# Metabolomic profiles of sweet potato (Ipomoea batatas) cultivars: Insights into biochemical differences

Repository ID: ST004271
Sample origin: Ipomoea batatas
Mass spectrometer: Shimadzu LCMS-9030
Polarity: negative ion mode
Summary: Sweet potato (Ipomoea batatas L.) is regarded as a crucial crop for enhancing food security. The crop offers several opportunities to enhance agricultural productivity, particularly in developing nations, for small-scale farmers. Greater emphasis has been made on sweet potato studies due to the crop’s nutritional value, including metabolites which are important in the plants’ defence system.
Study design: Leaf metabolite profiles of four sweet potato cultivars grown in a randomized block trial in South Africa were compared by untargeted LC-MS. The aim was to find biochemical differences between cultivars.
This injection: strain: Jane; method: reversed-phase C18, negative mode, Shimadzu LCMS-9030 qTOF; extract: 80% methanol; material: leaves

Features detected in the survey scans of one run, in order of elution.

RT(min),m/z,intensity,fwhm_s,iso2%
4.38,688.269,1.2e3,6,-
4.39,455.228,1.5e3,8,-
4.39,718.283,1.4e3,7,-
4.39,489.228,1.3e3,5,-
4.39,437.227,1.2e3,7,-
4.39,689.247,1.1e3,11,-
4.39,541.266,4.0e3,5,-
4.39,663.304,1.9e3,3,-
4.39,453.225,1.8e3,3,-
4.39,781.273,1.6e3,6,-
4.39,727.262,1.4e3,7,-
4.39,415.163,1.4e3,8,-
4.39,687.233,1.8e3,6,-
4.39,453.219,1.6e3,3,-
4.39,677.283,1.6e3,14,-
4.39,671.238,1.5e3,5,-
4.39,679.299,1.3e3,6,-
4.40,337.133,3.6e3,5,-
4.40,687.265,2.5e3,6,-
4.40,567.254,1.6e3,11,-
4.40,713.287,1.3e3,5,-
4.40,639.213,1.1e3,7,-
4.40,499.219,1.0e3,4,-
4.40,551.259,1.0e3,5,-
4.40,495.260,3.2e3,5,-
4.40,451.211,2.5e3,5,-
4.40,469.229,1.9e3,8,-
4.40,447.257,1.2e3,12,-
4.41,542.270,1.5e3,4,-
4.41,689.280,1.2e3,3,-
4.41,659.238,1.0e3,14,-
4.41,597.266,1.5e3,2,-
4.41,723.326,1.2e3,9,-
4.42,619.278,2.8e3,11,-
4.42,561.289,1.9e3,4,-
4.42,551.252,1.4e3,2,-
4.42,657.312,1.3e3,5,-
4.43,632.211,1.7e3,5,-
4.43,757.273,1.3e3,6,-
4.43,549.235,3.4e3,7,-
4.43,675.269,1.7e3,8,-
4.43,557.171,1.5e3,6,-
4.43,615.257,1.1e3,3,-
4.43,761.298,1.1e3,3,-
4.43,531.282,1.7e3,12,-
4.43,407.139,1.3e3,5,-
4.43,929.465,1.3e3,6,-
4.44,574.324,1.1e3,4,-
4.44,679.258,1.2e3,3,-
4.44,481.205,1.1e3,4,-
4.44,401.088,1.8e3,5,-
4.44,731.285,1.6e3,6,-
4.44,632.319,1.1e3,4,-
4.45,553.228,2.8e3,7,-
4.45,745.270,1.2e3,3,-
4.45,561.278,2.0e3,3,-
4.45,293.107,1.7e3,5,-
4.46,751.262,1.5e3,6,-
4.46,659.329,1.4e3,6,-
4.46,581.226,1.9e3,7,-
4.46,615.249,1.1e3,3,-
4.46,537.200,1.6e3,7,-
4.47,479.196,3.2e3,12,-
4.47,357.062,2.1e3,5,-
4.47,613.248,1.3e3,4,-
4.47,730.282,4.3e3,5,-
4.47,489.263,2.6e3,7,-
4.47,699.354,1.9e3,6,-
4.47,707.272,1.5e3,5,-
4.47,635.317,1.1e3,2,-
4.48,583.219,1.8e3,6,-
4.48,587.275,1.2e3,5,-
4.48,815.393,1.1e3,10,-
4.48,697.345,2.1e3,9,-
4.48,225.150,1.5e3,5,-
4.48,491.287,1.4e3,7,-
4.48,627.263,1.3e3,3,-
4.49,803.316,2.5e3,6,31
4.49,687.297,1.2e3,4,-
4.49,419.229,1.2e3,5,-
4.50,469.171,1.6e3,6,-
4.50,600.292,1.6e3,5,-
4.50,649.278,1.1e3,5,-
4.50,390.193,1.7e3,5,-
4.50,425.181,1.3e3,6,-
4.50,383.139,1.2e3,6,-
4.50,623.236,1.1e3,4,-
4.50,599.274,2.7e3,5,-
4.50,446.249,1.8e3,14,-
4.50,533.297,1.7e3,6,-
4.50,611.330,1.4e3,5,-
4.51,537.233,1.7e3,8,-
4.51,509.239,1.3e3,8,-
4.52,209.095,1.9e3,6,-
4.52,593.225,1.9e3,9,-
4.52,905.426,1.5e3,5,-
4.52,615.255,1.2e3,6,-
4.52,749.343,1.2e3,13,-
4.52,617.261,1.1e3,2,-
4.52,449.276,1.6e3,6,-
